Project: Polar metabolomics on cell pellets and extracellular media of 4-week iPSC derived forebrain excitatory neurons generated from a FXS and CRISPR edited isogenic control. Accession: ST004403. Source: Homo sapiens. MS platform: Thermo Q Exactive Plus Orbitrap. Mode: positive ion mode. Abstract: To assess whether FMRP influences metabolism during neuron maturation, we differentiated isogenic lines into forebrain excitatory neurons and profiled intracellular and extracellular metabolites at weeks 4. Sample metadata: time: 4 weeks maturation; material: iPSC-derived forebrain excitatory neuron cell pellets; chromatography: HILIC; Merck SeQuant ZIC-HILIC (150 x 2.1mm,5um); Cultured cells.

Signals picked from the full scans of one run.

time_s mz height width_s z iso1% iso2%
320 184.181 1.9e5 34 - - -
320 81.920 1.8e5 13 - - -
321 239.067 7.6e5 14 - - -
321 198.058 6.8e5 20 - - -
321 198.114 5.1e5 16 - - -
321 70.066 4.4e5 11 - - -
321 91.030 2.3e5 47 - - -
321 96.064 1.4e5 11 - - -
323 110.060 2.4e5 17 - - -
324 106.087 9.6e5 31 - - -
324 219.097 3.2e5 33 - - -
324 461.218 2.2e5 17 - - -
325 975.384 1.0e6 35 - - -
325 198.062 5.9e5 13 - - -
325 198.111 4.2e5 14 - - -
325 200.087 3.3e5 24 - - -
325 82.053 3.1e5 30 - - -
325 977.380 2.6e5 21 - - -
327 198.072 8.7e5 18 - - -
327 450.194 8.6e5 42 - - -
327 85.029 8.2e5 28 - - -
327 953.401 7.0e5 16 - - -
327 442.222 2.7e5 10 - - -
327 164.067 1.9e5 8 - - -
328 79.042 4.1e5 17 - - -
328 115.076 2.9e5 14 - - -
330 239.224 8.5e5 20 - - -
330 138.066 5.4e5 168 - - -
330 152.037 5.1e5 17 - - -
330 181.080 4.5e5 32 - - -
330 174.149 4.4e5 17 - - -
330 100.051 3.1e5 61 - - -
330 152.057 3.0e5 13 - - -
331 86.094 1.2e6 17 - - -
331 133.099 1.0e6 17 - - -
331 99.091 7.9e5 11 - - -
331 198.105 6.9e5 7 - - -
331 198.067 6.7e5 17 - - -
331 204.113 6.3e5 14 - - -
331 133.108 5.4e5 17 - - -
331 132.091 5.2e5 14 - - -
331 158.118 5.1e5 34 - - -
331 86.091 3.8e5 14 - - -
331 132.151 3.4e5 18 - - -
331 205.121 3.3e5 20 - - -
331 221.095 3.0e5 11 - - -
331 145.050 2.0e5 23 - - -
332 656.210 6.1e5 23 - - -
332 420.117 3.0e5 36 - - -
332 105.045 2.8e5 14 - - -
334 151.062 1.1e6 7 - - -
334 716.306 1.0e6 25 - - -
334 954.403 4.5e5 24 - - -
335 239.126 9.0e5 32 - - -
335 80.050 8.7e5 20 - - -
335 87.094 5.8e5 18 - - -
335 717.300 5.4e5 27 - - -
335 353.210 5.3e5 17 - - -
335 141.066 3.6e5 14 - - -
337 128.082 2.5e5 47 - - -
337 179.064 2.4e5 64 - - -
338 976.385 4.6e5 18 - - -
338 205.091 3.5e5 17 - - -
338 657.213 2.4e5 10 - - -
338 123.067 2.3e5 46 - - -
339 501.182 5.8e5 13 - - -
339 143.082 4.3e5 43 - - -
339 155.118 3.0e5 16 - - -
339 150.103 2.9e5 41 - - -
339 533.124 2.5e5 6 - - -
339 81.920 1.6e5 7 - - -
341 515.161 9.9e5 21 1 24 -
341 87.027 4.0e5 11 - - -
341 239.082 3.0e5 9 - - -
341 142.065 2.3e5 13 - - -
341 394.172 1.7e5 7 - - -
341 228.232 1.6e5 39 - - -
341 99.067 1.4e5 39 - - -
342 132.081 1.0e6 14 - - -
342 297.159 6.8e5 21 - - -
342 119.090 6.4e5 24 - - -
342 163.098 3.9e5 55 - - -
342 141.139 3.2e5 51 - - -
342 409.211 2.8e5 10 - - -
342 193.134 1.9e5 40 - - -
342 155.069 1.7e5 13 - - -
342 160.076 1.7e5 14 - - -
342 193.109 1.7e5 46 - - -
342 123.092 1.6e5 30 - - -
342 155.093 1.5e5 21 - - -
344 147.113 1.2e6 25 - - -
344 138.049 9.7e5 17 - - -
344 125.071 8.5e5 99 - - -
344 102.055 6.5e5 23 - - -
344 164.092 5.9e5 18 - - -
344 170.060 5.1e5 14 - - -
344 145.097 4.5e5 51 - - -
344 759.266 4.3e5 11 - - -
344 109.064 3.6e5 16 - - -
344 710.274 3.1e5 9 - - -
344 206.094 2.5e5 11 - - -
344 200.165 2.2e5 16 - - -
344 239.149 2.1e5 4 - - -
344 158.068 2.1e5 7 - - -
344 143.073 2.0e5 13 - - -
344 109.102 1.6e5 36 - - -
344 101.035 1.3e5 36 - - -
345 189.087 4.7e5 13 - - -
345 678.193 3.6e5 11 - - -
345 130.065 3.1e5 13 - - -
345 147.063 2.7e5 11 - - -
345 151.058 2.4e5 9 - - -
345 128.107 2.1e5 10 - - -
345 189.067 1.9e5 13 - - -
345 253.129 1.6e5 11 - - -
345 181.108 1.4e5 36 - - -
345 286.159 1.1e5 7 - - -
347 302.114 7.5e5 14 - - -
347 521.170 3.7e5 10 - - -
347 472.176 3.4e5 11 - - -
347 205.108 3.2e5 9 - - -
347 144.066 2.9e5 155 - - -
347 298.155 2.7e5 10 - - -
347 482.196 2.6e5 10 - - -
347 426.205 2.5e5 11 - - -
347 167.111 2.2e5 13 - - -
347 153.102 1.8e5 30 - - -
347 117.057 1.6e5 11 - - -
347 126.092 1.5e5 9 - - -
347 143.154 1.2e5 40 - - -
347 168.138 1.2e5 33 - - -
347 178.098 1.1e5 33 - - -
348 115.123 1.1e6 50 - - -
348 283.070 7.0e5 13 1 17 -
348 227.079 3.1e5 13 - - -
348 84.081 3.1e5 171 - - -
348 91.055 2.3e5 26 - - -
348 121.040 2.0e5 21 - - -
348 145.134 1.3e5 39 - - -
348 211.069 1.3e5 10 - - -
348 172.061 1.3e5 6 - - -
348 214.099 1.3e5 17 - - -
348 700.173 1.1e5 11 - - -
348 299.044 1.0e5 14 - - -
348 220.133 9.8e4 34 - - -
348 220.119 8.0e4 31 - - -
348 170.129 7.5e4 30 - - -
348 383.217 6.7e4 30 - - -
349 125.108 2.9e5 55 - - -
349 169.076 2.7e5 13 - - -
349 142.086 2.2e5 40 - - -
349 142.123 1.5e5 37 - - -
349 162.103 1.1e5 16 - - -
349 189.114 9.2e4 29 - - -
349 137.065 8.5e4 26 - - -
349 172.170 8.4e4 23 - - -
349 190.050 8.0e4 31 - - -
351 249.061 6.0e5 13 - - -
351 151.098 3.2e5 44 - - -
351 243.053 1.4e5 9 - - -
351 237.196 1.0e5 31 - - -
351 130.154 9.6e4 13 - - -
351 194.022 8.5e4 6 - - -
351 456.068 7.5e4 14 - - -
352 277.199 1.8e5 37 - - -
352 144.138 1.4e5 36 - - -
352 115.051 9.3e4 27 - - -
352 339.264 9.1e4 19 - - -
352 195.088 8.2e4 30 - - -
352 268.177 7.8e4 26 - - -
354 192.024 1.2e5 10 - - -
354 101.116 1.1e5 33 - - -
354 252.048 1.0e5 20 - - -
354 84.064 6.9e4 14 - - -
354 145.076 5.4e4 10 - - -
355 131.163 1.1e6 10 - - -
355 134.118 2.7e5 33 - - -
355 244.093 2.4e5 17 - - -
355 75.056 1.4e5 37 - - -
355 89.071 1.4e5 39 - - -
355 162.113 1.0e5 34 - - -
355 119.086 1.0e5 29 - - -
355 101.060 7.0e4 10 - - -
355 173.071 6.5e4 13 - - -
355 169.109 6.2e4 14 - - -
357 112.051 8.5e5 21 - - -
357 113.071 7.4e5 46 - - -
357 115.087 6.0e5 48 - - -
357 107.061 5.4e5 47 - - -
357 138.055 4.4e5 21 - - -
357 416.373 1.8e5 33 - - -
357 496.090 1.8e5 24 - - -
357 154.134 1.3e5 31 - - -
357 204.087 1.2e5 30 - - -
357 114.128 9.9e4 31 - - -
357 180.113 8.6e4 27 - - -
357 258.109 8.1e4 19 - - -
357 120.048 7.7e4 26 - - -
357 478.050 7.2e4 11 - - -
357 405.200 6.1e4 11 - - -
358 440.094 1.0e6 19 1 15 -
358 157.061 9.1e5 24 1 7 -
358 462.076 4.2e5 19 - - -
358 428.276 1.8e5 29 - - -
358 518.072 1.6e5 17 - - -
358 117.066 1.4e5 19 - - -
358 147.055 9.0e4 20 - - -
358 708.511 8.8e4 29 - - -
358 115.095 8.6e4 23 - - -
358 436.342 7.9e4 9 - - -
358 124.041 7.7e4 24 - - -
358 651.181 5.8e4 13 - - -
358 365.207 5.7e4 17 - - -
359 266.074 3.7e5 19 - - -
359 149.071 1.5e5 40 - - -
359 455.185 1.2e5 27 - - -
359 540.053 7.0e4 13 - - -
359 168.066 5.9e4 24 - - -
359 261.121 5.7e4 11 - - -
359 234.149 5.2e4 10 - - -
359 113.083 4.4e4 9 - - -
361 111.056 8.0e5 194 - - -
361 186.113 1.8e5 41 - - -
361 129.066 1.8e5 44 - - -
361 167.154 1.5e5 27 - - -
361 125.038 9.9e4 30 - - -
361 150.128 6.8e4 16 - - -
361 163.112 5.8e4 17 - - -
362 164.067 4.3e5 48 - - -
362 144.928 1.9e5 16 - - -
362 138.103 1.8e5 39 - - -
362 84.056 1.6e5 41 - - -
362 158.081 9.9e4 30 - - -
362 167.082 9.6e4 24 - - -
362 484.058 9.3e4 13 - - -
362 143.118 8.4e4 21 - - -
362 215.139 5.9e4 17 - - -
362 328.296 5.6e4 17 - - -
362 259.190 4.7e4 9 - - -
364 128.954 6.4e5 16 - - -
364 139.018 3.2e5 46 - - -
364 149.023 3.0e5 50 - - -
364 372.319 1.6e5 40 - - -
364 91.095 7.1e4 17 - - -
364 78.956 5.5e4 10 - - -
364 290.269 5.3e4 10 - - -
365 239.139 3.0e5 40 - - -
365 117.103 1.8e5 43 - - -
365 245.101 7.8e4 13 - - -
365 453.343 7.1e4 16 - - -
365 290.123 5.9e4 20 - - -
367 152.057 4.1e5 16 - - -
367 122.081 2.1e5 29 - - -
367 120.066 1.6e5 36 - - -
367 153.077 1.4e5 31 - - -
367 221.075 1.4e5 17 - - -
367 124.041 8.7e4 13 - - -
368 267.174 4.6e5 33 - - -
368 89.108 3.4e5 33 - - -
368 75.100 3.1e5 57 - - -
368 179.093 2.2e5 37 - - -
368 284.197 1.6e5 30 - - -
368 162.076 1.5e5 39 - - -
368 156.991 8.0e4 26 - - -
368 194.103 7.5e4 26 - - -
369 100.113 1.2e6 10 - - -
369 217.118 6.2e5 24 - - -
369 187.108 3.5e5 36 - - -
369 202.043 2.2e5 11 - - -
369 227.086 1.7e5 14 - - -
369 364.171 1.3e5 21 - - -
369 227.114 1.1e5 29 - - -
369 154.086 9.9e4 27 - - -
369 161.096 9.4e4 23 - - -
369 400.244 7.7e4 23 - - -
369 168.069 6.8e4 11 - - -
371 282.120 7.1e5 14 - - -
371 174.039 4.5e5 14 - - -
371 222.109 2.1e5 14 - - -
371 206.139 1.7e5 40 - - -
371 244.079 1.7e5 30 - - -
371 136.076 1.5e5 39 - - -
371 190.013 1.3e5 14 - - -
371 184.108 1.1e5 10 - - -
371 146.154 1.0e5 11 - - -
371 112.100 7.4e4 9 - - -
371 216.124 6.8e4 20 - - -
371 164.930 5.7e4 13 - - -
371 160.133 5.4e4 10 - - -
371 209.103 5.3e4 10 - - -
372 232.118 3.9e5 24 - - -
372 146.980 2.8e5 47 - - -
372 301.111 2.4e5 10 - - -
372 185.165 1.8e5 19 - - -
372 263.135 1.2e5 10 - - -
372 308.134 1.1e5 14 - - -
372 418.177 9.3e4 7 - - -
372 500.297 9.0e4 10 - - -
372 108.081 6.8e4 23 - - -
372 220.925 6.2e4 13 - - -
374 96.081 7.0e5 41 - - -
374 118.096 3.6e5 13 - - -
374 190.108 3.1e5 51 - - -
374 224.112 2.9e5 19 - - -
374 319.114 2.9e5 17 - - -
374 298.161 2.3e5 10 - - -
374 320.143 2.3e5 13 - - -
374 172.133 2.2e5 47 - - -
374 241.155 1.7e5 36 - - -
374 374.214 1.6e5 9 - - -
374 314.139 1.4e5 9 - - -
374 174.076 1.3e5 14 - - -
374 238.086 1.2e5 11 - - -
374 228.196 8.7e4 31 - - -
374 218.122 8.6e4 11 - - -
374 153.066 8.6e4 31 - - -
374 132.066 8.5e4 14 - - -
374 221.092 7.4e4 11 - - -
374 213.160 7.2e4 26 - - -
374 81.071 6.7e4 10 - - -
374 174.113 6.7e4 26 - - -
375 339.195 5.3e5 11 - - -
375 130.087 3.7e5 20 - - -
375 172.116 3.6e5 41 - - -
375 73.078 3.1e5 17 - - -
375 148.097 3.1e5 23 - - -
375 257.124 2.1e5 14 - - -
375 88.113 2.0e5 44 - - -
375 216.232 2.0e5 46 - - -
375 168.113 1.8e5 14 - - -
375 245.161 1.7e5 16 - - -
375 96.045 1.6e5 37 - - -
375 124.059 1.4e5 33 - - -
375 160.097 1.3e5 31 - - -
375 161.082 1.0e5 34 - - -
375 190.144 9.8e4 11 - - -
375 193.095 9.7e4 11 - - -
375 280.169 9.5e4 30 - - -
375 336.120 8.4e4 7 - - -
377 119.084 5.5e5 18 - - -
377 251.054 9.6e4 30 - - -
377 279.093 8.7e4 26 - - -
378 166.072 7.5e5 14 - - -
378 76.095 5.7e5 18 - - -
378 296.146 2.1e5 9 - - -
378 101.060 7.4e4 9 - - -
379 188.054 8.8e5 16 - - -
379 118.081 5.4e5 19 - - -
381 262.091 4.5e5 20 - - -
381 182.092 2.6e5 18 - - -
381 210.197 2.3e5 43 - - -
381 600.283 1.9e5 10 - - -
381 371.122 1.5e5 7 - - -
382 223.154 1.9e5 41 - - -
384 92.037 4.3e5 78 - - -
385 297.080 7.1e5 24 - - -
385 306.081 4.6e5 13 - - -
385 158.154 4.3e5 8 - - -
385 253.116 4.3e5 27 - - -
385 236.072 2.5e5 10 - - -
386 322.055 2.2e5 10 - - -
388 70.064 7.8e5 7 - - -
389 390.148 8.7e5 17 - - -
389 327.158 6.2e5 33 - - -
389 119.079 5.8e5 18 - - -
389 70.061 3.0e5 17 - - -
389 385.147 2.2e5 18 - - -
391 98.060 1.0e6 26 - - -
391 97.042 2.2e5 14 - - -
392 483.229 6.3e5 13 - - -
392 155.557 5.7e5 14 - - -
392 194.118 4.3e5 44 - - -
392 365.105 2.7e5 44 - - -
394 370.164 8.2e5 18 - - -
394 294.130 6.0e5 17 - - -
394 74.079 5.6e5 14 - - -
394 235.080 4.1e5 30 - - -
394 309.036 2.4e5 17 - - -
395 384.144 1.2e6 20 - - -
395 80.050 7.3e5 34 - - -
395 71.063 5.4e5 17 - - -
396 70.069 5.7e5 16 - - -
396 201.061 2.6e5 33 - - -
398 434.177 5.2e5 13 - - -
398 79.042 4.1e5 33 - - -
398 116.681 3.6e5 14 - - -
398 499.207 3.4e5 18 - - -
398 260.072 3.3e5 34 - - -
399 231.134 9.8e5 17 - - -
399 166.058 3.1e5 13 - - -
401 116.086 1.1e6 10 - - -
401 188.101 9.5e5 17 - - -
401 116.055 9.5e5 26 - - -
401 116.044 7.5e5 9 - - -
401 182.092 4.1e5 14 - - -
401 184.181 3.7e5 41 - - -
401 91.055 3.6e5 23 - - -
401 263.146 3.1e5 57 - - -
402 226.045 9.0e5 21 - - -
403 123.044 1.1e6 18 - - -
